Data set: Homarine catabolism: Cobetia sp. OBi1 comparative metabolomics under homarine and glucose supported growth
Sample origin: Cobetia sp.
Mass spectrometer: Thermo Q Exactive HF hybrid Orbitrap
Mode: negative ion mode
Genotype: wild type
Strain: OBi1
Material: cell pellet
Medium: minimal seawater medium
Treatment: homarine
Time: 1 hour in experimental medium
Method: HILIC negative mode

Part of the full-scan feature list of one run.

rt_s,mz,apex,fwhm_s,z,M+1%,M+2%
23,135.067,6.5e4,6,-,-,-
23,160.062,5.4e4,5,-,-,-
23,138.030,5.2e4,8,-,-,-
24,127.039,4.4e4,18,-,-,-
24,117.055,3.3e4,15,-,-,-
24,269.249,3.2e4,11,-,-,-
26,80.916,4.6e4,32,-,-,-
26,248.582,3.4e4,11,-,-,-
27,117.091,6.0e4,19,-,-,-
27,227.175,5.0e4,8,-,-,-
28,95.975,1.2e5,82,-,-,-
28,257.239,4.0e4,21,-,-,-
28,63.991,3.9e4,16,-,-,-
28,166.956,3.5e4,7,-,-,-
29,120.056,3.0e5,9,-,-,-
29,163.062,2.7e5,6,-,-,-
29,121.051,2.6e5,7,-,-,-
29,133.051,2.6e5,6,-,-,-
29,136.051,2.4e5,7,-,-,-
29,147.067,2.2e5,4,-,-,-
29,118.040,1.9e5,9,-,-,-
29,150.066,1.8e5,7,-,-,-
29,159.067,1.7e5,4,-,-,-
29,171.067,1.7e5,7,-,-,-
29,61.001,1.5e5,11,-,-,-
29,131.035,1.4e5,11,-,-,-
29,134.071,1.2e5,9,-,-,-
29,162.078,6.0e4,14,-,-,-
29,173.046,4.2e4,8,-,-,-
33,135.055,6.6e4,10,-,-,-
33,184.062,4.1e4,10,-,-,-
33,84.044,4.0e4,21,-,-,-
33,227.170,3.7e4,6,-,-,-
35,93.000,3.7e4,12,-,-,-
35,61.005,3.6e4,11,-,-,-
35,366.035,3.0e4,12,-,-,-
36,189.077,5.9e4,20,-,-,-
36,162.959,4.0e4,22,-,-,-
36,200.093,3.7e4,11,-,-,-
36,228.088,3.6e4,9,-,-,-
37,157.011,5.4e4,13,-,-,-
38,76.987,2.3e5,13,-,-,-
38,138.030,3.7e4,15,-,-,-
38,198.954,3.1e4,19,-,-,-
39,61.017,1.1e5,14,-,-,-
39,227.165,3.7e4,7,-,-,-
40,69.008,9.2e4,12,-,-,-
41,61.027,7.6e4,31,-,-,-
41,129.018,3.4e4,15,-,-,-
41,107.933,3.2e4,55,-,-,-
42,336.898,6.2e4,50,-,-,-
44,227.161,4.4e4,8,-,-,-
45,131.035,1.4e5,5,-,-,-
47,94.962,3.0e4,49,-,-,-
48,133.051,2.6e5,8,-,-,-
48,130.040,2.4e5,7,-,-,-
48,164.034,4.4e4,74,-,-,-
49,212.132,9.6e4,31,-,-,-
49,61.004,4.4e4,13,-,-,-
50,93.019,7.4e4,14,-,-,-
51,212.018,9.8e4,25,-,-,-
51,157.011,7.5e4,76,-,-,-
51,109.941,5.5e4,39,-,-,-
51,155.946,4.7e4,38,-,-,-
51,234.932,4.1e4,59,-,-,-
51,241.217,3.6e4,31,-,-,-
51,143.070,3.5e4,45,-,-,-
51,185.154,3.2e4,24,-,-,-
52,211.062,4.4e4,18,-,-,-
52,285.270,2.9e4,27,-,-,-
54,128.009,9.7e4,20,-,-,-
54,145.013,4.8e4,18,-,-,-
54,68.024,4.1e4,22,-,-,-
54,170.027,3.1e4,23,-,-,-
54,122.966,3.1e4,56,-,-,-
55,214.081,3.0e5,7,1,12,-
55,136.051,3.0e5,8,-,-,-
55,110.035,3.0e5,5,-,-,-
55,66.008,1.9e5,11,-,-,-
55,124.050,1.9e5,10,-,-,-
55,138.066,1.8e5,7,-,-,-
55,134.071,1.3e5,8,-,-,-
55,67.029,1.2e5,10,-,-,-
55,108.019,1.2e5,6,-,-,-
55,84.019,9.0e4,13,-,-,-
55,160.062,9.0e4,10,-,-,-
55,61.036,6.8e4,73,-,-,-
55,104.024,6.4e4,12,-,-,-
55,127.050,6.4e4,10,-,-,-
55,123.019,5.7e4,9,-,-,-
55,61.005,5.2e4,8,-,-,-
55,94.037,3.9e4,45,-,-,-
55,138.030,3.1e4,6,-,-,-
55,156.943,3.0e4,32,-,-,-
56,150.066,2.6e5,6,-,-,-
56,122.035,2.2e5,6,-,-,-
57,147.067,3.1e5,7,-,-,-
57,134.035,3.1e5,7,-,-,-
57,186.078,2.9e5,6,-,-,-
57,90.009,2.3e5,5,-,-,-
